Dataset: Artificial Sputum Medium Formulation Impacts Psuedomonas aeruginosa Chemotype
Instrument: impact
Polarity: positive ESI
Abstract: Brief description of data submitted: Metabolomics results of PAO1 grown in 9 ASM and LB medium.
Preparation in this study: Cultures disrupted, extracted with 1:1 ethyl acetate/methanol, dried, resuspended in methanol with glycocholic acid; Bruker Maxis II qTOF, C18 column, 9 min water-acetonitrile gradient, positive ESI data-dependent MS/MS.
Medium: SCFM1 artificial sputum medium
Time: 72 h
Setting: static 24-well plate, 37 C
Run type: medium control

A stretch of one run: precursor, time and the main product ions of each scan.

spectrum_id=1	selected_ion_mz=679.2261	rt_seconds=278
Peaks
334.106 4
350.100 16
352.116 100
353.117 15

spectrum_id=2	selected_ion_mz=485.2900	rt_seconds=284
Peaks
95.085 4
157.100 5
158.083 14
171.116 5
184.098 5
187.146 4
198.115 6
199.148 8
209.132 15
210.139 4
211.153 4
213.165 9
225.164 4
227.142 16
227.182 8
295.244 5
319.244 21
320.246 5
337.254 39
338.260 12
412.286 100
413.287 34
414.286 5
430.296 14
431.303 6
450.238 5
468.247 4
470.287 15

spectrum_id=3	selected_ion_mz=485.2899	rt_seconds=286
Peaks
145.102 4
147.116 4
157.101 5
158.082 8
159.087 4
159.116 8
186.137 4
199.149 8
209.133 13
213.164 10
225.163 6
227.143 15
227.181 8
241.196 5
295.206 6
295.242 4
319.244 15
320.249 4
337.252 50
338.258 11
339.263 7
412.285 100
413.285 32
414.289 4
430.296 14
431.302 6
468.244 4
470.289 17

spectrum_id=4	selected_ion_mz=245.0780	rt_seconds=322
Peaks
82.998 11
101.008 16
101.970 9
120.045 9
121.085 11
145.017 12
148.955 10
154.070 17
159.068 100
160.068 16
161.070 11
172.075 19
210.081 11
226.088 9

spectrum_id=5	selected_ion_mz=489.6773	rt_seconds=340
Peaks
268.098 28
269.099 7
280.065 8
305.082 10
314.087 14
319.096 37
320.100 4
328.102 30
333.112 100
334.116 12
336.121 4
342.119 50
343.121 8
370.095 7
412.111 3
489.676 13

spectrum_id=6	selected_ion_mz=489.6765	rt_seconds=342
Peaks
268.096 24
269.099 5
280.065 7
298.074 3
305.080 14
314.086 12
319.095 33
324.053 3
328.101 21
333.111 100
334.115 9
342.117 50
343.120 8
370.095 3
489.675 13

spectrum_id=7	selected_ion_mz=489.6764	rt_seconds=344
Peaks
268.098 24
269.097 5
270.098 3
280.064 17
298.071 5
305.079 21
314.086 10
319.095 39
324.057 5
328.102 29
333.112 100
334.114 20
336.118 5
342.118 68
343.116 4
370.100 8
388.107 4
389.110 3
398.127 4
412.106 6
489.676 13

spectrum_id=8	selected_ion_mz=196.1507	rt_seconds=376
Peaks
91.061 18
93.033 14
95.047 15
96.053 22
98.101 23
108.054 15
109.079 13
113.949 17
114.947 32
121.028 40
131.046 15
133.058 18
138.083 17
140.999 15
142.950 13
149.062 19
151.075 14
152.050 37
154.037 18
168.068 59
169.076 100
170.079 15
179.062 23
180.065 22

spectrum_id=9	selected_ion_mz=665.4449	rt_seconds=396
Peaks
149.103 5
154.984 2
176.059 2
179.069 2
189.129 3
195.969 2
210.085 2
216.987 2
225.031 2
300.916 2
307.006 2
312.123 3
313.274 3
321.140 2
325.156 2
344.983 2
353.089 2
364.177 2
410.843 2
418.186 2
522.100 2
528.320 3
537.876 2
665.444 100

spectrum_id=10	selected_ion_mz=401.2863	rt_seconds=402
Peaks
83.086 3
85.102 2
100.955 2
101.059 2
105.034 2
105.069 2
117.958 2
135.087 2
158.994 2
181.086 2
184.073 2
197.072 2
203.033 3
220.065 2
269.210 2
283.261 13
284.265 3
343.178 2
401.288 100

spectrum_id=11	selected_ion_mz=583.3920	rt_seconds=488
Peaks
71.084 3
81.032 4
84.043 5
99.045 4
121.083 4
157.102 4
164.921 4
210.083 5
249.154 4
259.166 3
260.958 4
264.262 4
267.137 4
278.082 4
281.129 3
283.254 4
295.157 4
306.088 4
316.093 3
335.294 4
339.287 3
386.277 4
398.297 4
483.879 3
525.898 9
526.892 5
581.318 4
583.391 100

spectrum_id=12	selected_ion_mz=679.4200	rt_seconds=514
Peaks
88.053 2
117.072 1
142.937 1
181.119 1
181.140 1
184.075 2
188.070 1
211.084 2
215.071 1
219.173 2
234.155 2
240.854 1
242.074 2
268.995 1
325.222 1
348.893 1
350.087 1
362.166 1
365.106 1
377.317 2
404.167 1
437.229 1
512.907 1
535.084 2
649.282 2
676.425 1
677.406 1
679.418 100

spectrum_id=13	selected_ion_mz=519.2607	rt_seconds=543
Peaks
94.063 3
97.101 5
109.101 3
113.097 3
129.089 3
136.060 4
157.082 4
162.909 3
173.045 3
184.890 3
191.142 3
195.973 3
218.044 3
232.035 3
232.066 3
233.111 3
238.215 3
255.960 4
277.162 3
308.128 3
323.090 3
378.254 3
379.109 3
380.354 3
463.294 4
478.331 3
517.327 7
519.262 100

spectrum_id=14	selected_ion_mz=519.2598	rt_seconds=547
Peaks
80.950 3
130.092 3
137.134 2
156.078 2
162.905 2
172.071 2
196.969 2
209.078 2
232.060 4
247.171 2
251.167 2
252.977 2
254.044 3
271.218 2
295.200 2
363.198 2
372.148 2
403.205 2
419.252 2
467.073 2
519.260 100

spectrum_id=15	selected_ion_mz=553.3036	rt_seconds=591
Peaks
82.944 6
106.969 6
119.086 6
149.026 6
162.094 5
184.071 4
211.097 4
232.059 7
253.102 5
297.096 5
298.373 5
300.356 5
302.143 4
307.111 13
308.252 4
313.127 5
361.191 5
363.171 30
364.177 13
391.284 20
413.261 16
419.229 13
472.331 5
497.280 7
550.638 11
551.217 7
551.632 94
553.305 100

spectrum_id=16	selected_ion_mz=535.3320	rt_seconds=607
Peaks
251.047 15
282.279 6
307.110 39
308.113 5
363.173 100
364.177 18
365.180 4
419.234 29
420.241 6
441.218 10
475.298 7
497.279 65
498.285 7

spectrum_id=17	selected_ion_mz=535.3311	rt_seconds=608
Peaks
251.046 19
282.277 6
307.110 42
308.112 10
363.172 100
364.175 18
419.235 34
420.240 7
441.216 7
475.299 10
476.305 4
497.280 70
498.283 12

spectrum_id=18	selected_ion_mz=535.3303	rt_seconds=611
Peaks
251.046 19
252.053 7
282.280 6
307.109 48
308.114 8
363.172 100
364.176 22
365.179 4
419.236 29
420.237 9
441.219 7
475.298 6
476.299 3
497.280 48
498.285 9

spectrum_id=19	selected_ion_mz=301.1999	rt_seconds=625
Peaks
85.065 6
117.078 6
123.082 10
207.099 6
238.220 7
301.198 100

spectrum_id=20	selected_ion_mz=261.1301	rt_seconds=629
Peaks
147.069 33
175.062 100
176.066 12
188.072 41
189.075 13
261.134 29

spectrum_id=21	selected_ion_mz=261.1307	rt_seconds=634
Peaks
93.068 17
118.075 19
144.084 17
147.064 21
160.037 19
175.064 82
176.068 46
187.070 17
188.068 33
189.077 32
234.015 17
261.133 100

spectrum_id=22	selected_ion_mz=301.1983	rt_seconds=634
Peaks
95.049 8
97.065 6
131.086 7
134.058 6
159.110 5
172.075 6
223.170 5
301.199 100

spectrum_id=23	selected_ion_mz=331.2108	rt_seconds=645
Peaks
91.055 12
123.081 6
285.091 6
329.198 11
331.210 100

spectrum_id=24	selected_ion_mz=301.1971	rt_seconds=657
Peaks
144.093 7
160.129 5
212.237 10
301.198 100

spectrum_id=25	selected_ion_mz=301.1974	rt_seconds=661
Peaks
91.057 4
179.105 4
240.231 9
289.009 6
299.355 6
301.197 100

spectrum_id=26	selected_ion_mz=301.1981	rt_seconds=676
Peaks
159.118 10
199.131 5
212.241 8
301.200 100

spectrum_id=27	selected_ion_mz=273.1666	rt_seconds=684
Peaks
232.061 13
273.166 100

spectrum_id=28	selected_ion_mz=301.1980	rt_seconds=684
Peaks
151.111 4
215.134 4
240.232 5
254.198 5
255.157 5
301.198 100

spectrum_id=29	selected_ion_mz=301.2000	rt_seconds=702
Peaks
109.100 5
117.070 10
129.075 12
159.117 15
224.126 5
255.153 9
299.347 11
301.199 100

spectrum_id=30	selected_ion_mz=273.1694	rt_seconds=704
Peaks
143.074 5
145.003 7
233.068 10
273.169 100

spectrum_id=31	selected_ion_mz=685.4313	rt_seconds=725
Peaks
272.153 1
685.432 100

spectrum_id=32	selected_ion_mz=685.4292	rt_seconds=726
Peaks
685.427 100
685.508 1

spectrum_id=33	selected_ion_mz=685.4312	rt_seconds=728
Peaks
123.048 1
685.430 100

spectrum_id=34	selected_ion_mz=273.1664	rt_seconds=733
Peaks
145.055 5
148.085 5
149.088 9
192.028 5
230.117 6
232.060 23
273.166 100

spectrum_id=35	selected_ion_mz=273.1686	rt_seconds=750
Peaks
144.994 15
186.062 6
212.072 5
215.125 15
232.063 44
240.147 6
271.154 6
273.169 100

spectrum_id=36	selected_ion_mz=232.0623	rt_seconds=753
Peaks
100.071 6
108.070 5
144.993 25
189.117 4
232.063 100

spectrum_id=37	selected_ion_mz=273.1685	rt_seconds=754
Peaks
104.992 6
107.968 8
119.078 6
121.076 4
129.054 4
144.993 15
154.991 4
157.086 4
160.089 5
173.018 7
190.969 5
193.026 4
193.045 4
211.083 4
213.119 4
232.062 100
233.063 14
234.060 12
244.926 4
256.100 5
273.168 55

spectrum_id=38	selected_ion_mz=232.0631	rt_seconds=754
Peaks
100.077 4
128.107 11
144.994 34
232.063 100

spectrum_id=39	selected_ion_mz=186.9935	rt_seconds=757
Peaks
104.991 100
105.996 12
172.988 4

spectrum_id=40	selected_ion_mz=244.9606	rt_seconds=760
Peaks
80.949 100
82.948 18
104.995 56
107.062 6
148.090 5
162.055 13
162.954 8
163.040 11
184.896 9

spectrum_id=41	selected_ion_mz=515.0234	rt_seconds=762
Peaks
104.995 49
187.000 100
188.005 4
269.006 44
270.010 3

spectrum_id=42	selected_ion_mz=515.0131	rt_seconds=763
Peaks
104.993 57
186.997 100
188.001 4
269.001 48
270.005 4

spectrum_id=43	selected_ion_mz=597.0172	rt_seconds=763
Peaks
104.993 33
186.997 100
188.000 4
269.001 85
270.005 5

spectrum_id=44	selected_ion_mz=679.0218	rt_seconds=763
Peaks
104.993 13
186.997 56
269.001 100
270.004 9
351.002 4
433.009 14

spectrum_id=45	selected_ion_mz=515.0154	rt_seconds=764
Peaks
104.994 53
186.998 100
188.001 3
269.002 35

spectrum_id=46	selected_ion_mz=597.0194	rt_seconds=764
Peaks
104.993 45
186.998 100
188.002 7
269.002 87
270.007 5

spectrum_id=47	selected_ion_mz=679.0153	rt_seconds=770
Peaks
104.993 14
164.039 3
186.995 56
187.999 3
228.984 5
268.999 100
270.000 8
351.002 10
433.005 11
434.007 4
519.268 4

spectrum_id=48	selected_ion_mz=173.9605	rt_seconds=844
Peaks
69.946 9
72.937 16
74.930 6
88.968 6
90.903 100
90.945 6
92.900 18
114.947 6
115.984 10
127.977 5
128.055 7
128.969 10
130.090 7
131.929 28
132.957 23
133.926 26
138.956 7
141.969 6
142.953 37
169.991 6
